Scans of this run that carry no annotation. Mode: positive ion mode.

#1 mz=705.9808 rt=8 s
(644.012 : 100)
(705.977 : 36)
(602.024 : 23)
(645.013 : 16)
(685.980 : 8)
(622.021 : 7)
(582.013 : 5)

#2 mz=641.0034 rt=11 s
(602.021 : 100)

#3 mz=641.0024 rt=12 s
(602.017 : 100)
(517.999 : 18)

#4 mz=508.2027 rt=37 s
(120.081 : 100)
(166.086 : 98)
(167.089 : 11)
(149.060 : 7)
(121.084 : 7)
(131.050 : 4)
(103.054 : 3)

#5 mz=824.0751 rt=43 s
(203.052 : 100)
(644.010 : 51)
(365.104 : 10)
(645.012 : 8)
(622.025 : 7)
(204.058 : 6)
(205.067 : 3)
(201.071 : 2)

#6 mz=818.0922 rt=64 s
(197.068 : 100)
(644.010 : 35)
(203.054 : 34)
(198.071 : 19)
(622.029 : 5)
(185.039 : 5)

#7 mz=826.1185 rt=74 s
(622.028 : 100)
(188.071 : 36)
(623.032 : 15)
(205.097 : 12)
(189.074 : 5)
(146.059 : 4)
(203.053 : 4)

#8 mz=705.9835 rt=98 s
(644.010 : 100)
(705.985 : 31)
(602.023 : 29)
(645.005 : 14)
(365.064 : 6)
(369.106 : 6)
(622.022 : 5)

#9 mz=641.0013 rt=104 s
(602.017 : 100)

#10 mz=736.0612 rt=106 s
(644.010 : 100)
(622.026 : 30)
(130.999 : 20)
(645.018 : 18)
(149.011 : 9)
(115.037 : 8)
(623.039 : 8)
(377.013 : 7)
(643.889 : 5)

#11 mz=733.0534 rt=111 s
(644.012 : 100)
(622.029 : 37)
(645.010 : 12)
(131.001 : 10)
(377.021 : 8)
(386.014 : 6)
(623.021 : 5)

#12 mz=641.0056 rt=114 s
(602.020 : 100)
(603.035 : 31)

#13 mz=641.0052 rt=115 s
(602.019 : 100)
(622.010 : 24)

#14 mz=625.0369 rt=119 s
(622.029 : 100)
(623.032 : 17)
(540.006 : 11)
(477.989 : 5)
(558.017 : 4)
(393.971 : 3)
(475.994 : 2)
(455.987 : 2)

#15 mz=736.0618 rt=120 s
(644.011 : 100)
(622.025 : 43)
(645.014 : 16)
(115.035 : 13)
(149.012 : 13)
(131.002 : 12)
(377.019 : 10)
(623.022 : 5)

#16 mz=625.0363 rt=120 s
(622.029 : 100)
(623.032 : 18)
(540.006 : 12)
(477.990 : 4)
(558.016 : 4)
(475.993 : 3)
(393.971 : 3)
(455.988 : 2)

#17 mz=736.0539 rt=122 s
(644.009 : 100)
(622.029 : 49)
(131.002 : 24)
(115.036 : 18)
(645.018 : 12)
(641.014 : 7)
(623.039 : 7)
(135.003 : 6)
(644.083 : 6)
(167.022 : 5)
(149.009 : 5)

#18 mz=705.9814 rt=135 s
(644.011 : 100)
(705.986 : 23)
(602.027 : 16)
(645.019 : 13)
(622.027 : 8)

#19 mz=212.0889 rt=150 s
(168.081 : 100)
(167.074 : 43)
(154.065 : 42)
(84.960 : 12)
(169.086 : 8)
(155.071 : 5)
(130.066 : 4)

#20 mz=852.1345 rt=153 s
(231.113 : 100)
(622.028 : 44)
(214.086 : 29)
(158.096 : 26)
(232.117 : 16)
(188.070 : 11)
(623.036 : 6)
(159.099 : 4)
(215.092 : 3)
(168.079 : 3)
(644.006 : 3)
(130.067 : 3)

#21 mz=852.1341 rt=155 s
(231.113 : 100)
(622.029 : 50)
(214.086 : 30)
(158.096 : 28)
(232.116 : 17)
(623.033 : 11)
(188.069 : 8)
(159.099 : 5)
(644.015 : 3)
(215.086 : 3)

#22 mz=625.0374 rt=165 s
(622.028 : 100)
(623.031 : 17)
(540.006 : 11)
(477.989 : 4)
(558.016 : 3)
(393.971 : 2)
(475.993 : 2)

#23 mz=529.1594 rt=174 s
(483.155 : 100)
(339.112 : 85)
(303.091 : 57)
(321.101 : 53)
(363.111 : 45)
(484.158 : 25)
(340.116 : 18)
(381.129 : 17)
(364.114 : 11)
(501.171 : 9)
(304.097 : 9)
(345.098 : 8)
(322.103 : 7)
(305.097 : 7)
(382.126 : 6)
(285.075 : 6)
(489.175 : 6)
(490.167 : 4)
(485.159 : 4)
(341.110 : 4)
(140.073 : 4)
(365.110 : 3)
(467.188 : 3)
(295.122 : 3)

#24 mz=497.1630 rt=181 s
(497.164 : 100)
(317.086 : 34)
(203.069 : 5)

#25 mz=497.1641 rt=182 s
(497.163 : 100)
(317.084 : 21)
(202.061 : 8)
(365.126 : 5)
(127.038 : 4)
(110.071 : 4)
(318.091 : 3)
(185.041 : 3)

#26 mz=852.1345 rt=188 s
(231.113 : 100)
(622.029 : 56)
(158.096 : 31)
(214.085 : 29)
(232.116 : 16)
(188.071 : 12)
(623.028 : 9)
(159.099 : 4)
(168.079 : 3)
(215.089 : 3)
(130.064 : 2)
(233.117 : 2)

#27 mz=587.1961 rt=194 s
(587.196 : 100)
(515.107 : 12)
(427.158 : 9)
(497.095 : 6)
(558.020 : 5)
(516.114 : 3)
(409.141 : 3)
(140.069 : 3)
(237.028 : 3)
(365.054 : 3)
(498.106 : 2)
(151.038 : 2)
(219.019 : 2)

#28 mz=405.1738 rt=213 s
(405.173 : 100)
(137.060 : 11)
(315.060 : 11)
(358.216 : 5)
(135.081 : 5)
(131.053 : 4)

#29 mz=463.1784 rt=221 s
(317.084 : 100)
(463.175 : 84)
(335.096 : 23)
(136.076 : 22)
(216.122 : 19)
(318.088 : 14)
(241.128 : 12)
(343.239 : 10)
(258.160 : 9)
(237.080 : 9)
(371.246 : 9)
(165.054 : 9)
(120.082 : 9)
(299.079 : 9)
(219.068 : 9)
(147.043 : 8)
(207.024 : 7)
(217.124 : 6)
(105.071 : 6)
(206.080 : 6)
(331.138 : 6)
(285.072 : 6)
(223.119 : 5)
(373.124 : 5)
(301.050 : 5)
(225.174 : 5)
(166.089 : 5)
(217.027 : 5)
(282.136 : 5)

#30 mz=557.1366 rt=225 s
(192.048 : 100)
(160.022 : 61)
(193.052 : 14)
(213.122 : 9)
(159.065 : 9)
(161.026 : 6)
(194.044 : 4)
(162.020 : 3)
(153.126 : 3)
(227.111 : 2)
(204.045 : 2)

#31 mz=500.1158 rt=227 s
(192.048 : 100)
(160.021 : 87)
(161.026 : 14)
(193.049 : 12)
(159.067 : 12)
(194.042 : 4)
(371.172 : 3)
(162.019 : 3)
(116.051 : 2)
(146.059 : 2)
(187.138 : 2)
(160.073 : 2)
(144.045 : 2)

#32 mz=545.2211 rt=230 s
(545.222 : 100)
(383.128 : 4)
(543.244 : 3)
(413.179 : 3)
(400.093 : 2)
(317.085 : 1)
(336.104 : 1)
(119.051 : 1)
(354.096 : 1)
(167.009 : 1)
(137.078 : 1)

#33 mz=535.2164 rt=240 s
(535.214 : 100)
(517.206 : 11)
(135.117 : 6)
(499.201 : 6)
(259.143 : 5)

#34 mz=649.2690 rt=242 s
(649.269 : 100)
(333.080 : 23)
(339.181 : 6)
(334.084 : 3)
(335.098 : 3)
(355.174 : 1)
(203.051 : 1)
(340.197 : 1)

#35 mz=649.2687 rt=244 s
(649.265 : 100)
(352.225 : 14)
(333.079 : 13)
(334.210 : 12)
(156.079 : 9)
(339.184 : 7)
(110.071 : 6)
(622.031 : 6)
(335.222 : 5)
(135.005 : 5)

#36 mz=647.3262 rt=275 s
(647.325 : 100)
(644.013 : 20)
(645.017 : 10)
(317.083 : 4)
(353.227 : 4)
(622.021 : 3)
(350.897 : 3)

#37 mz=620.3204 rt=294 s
(540.006 : 100)
(477.989 : 39)
(558.017 : 33)
(393.970 : 19)
(475.994 : 18)
(455.990 : 17)
(415.972 : 13)
(541.010 : 13)
(413.977 : 12)
(331.954 : 10)
(351.961 : 7)
(289.943 : 5)
(290.927 : 5)
(478.987 : 5)
(457.984 : 5)
(559.019 : 4)
(269.936 : 4)
(287.947 : 4)
(395.966 : 4)
(353.956 : 4)
(291.940 : 3)
(373.967 : 3)
(391.973 : 3)
(333.950 : 3)
(416.959 : 3)
(125.992 : 3)
(349.965 : 3)
(274.931 : 3)
(329.959 : 2)
(309.954 : 2)
(247.932 : 2)
(602.022 : 2)
(248.981 : 2)
(352.944 : 2)
(311.948 : 2)
(371.970 : 2)

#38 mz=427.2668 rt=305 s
(427.266 : 100)
(152.055 : 43)
(137.059 : 20)
(385.186 : 4)

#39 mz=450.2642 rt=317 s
(450.264 : 100)
(313.202 : 20)
(298.183 : 17)
(299.189 : 12)
(137.064 : 8)
(251.093 : 6)
(312.199 : 6)
(369.190 : 5)

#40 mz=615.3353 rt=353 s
(615.336 : 100)
(483.290 : 6)
(317.086 : 5)
(335.094 : 4)
(540.000 : 3)
(558.028 : 2)
(317.170 : 2)
(476.002 : 2)

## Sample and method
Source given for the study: food metagenome
Mass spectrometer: maXis
Preparation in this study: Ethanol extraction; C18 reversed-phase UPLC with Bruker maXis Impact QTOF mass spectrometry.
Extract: ethanol
Method: C18 RP-UPLC, Bruker maXis Impact QTOF
Material: food
Title: ONR - Human Diet - QTOF
Tags: food
MassIVE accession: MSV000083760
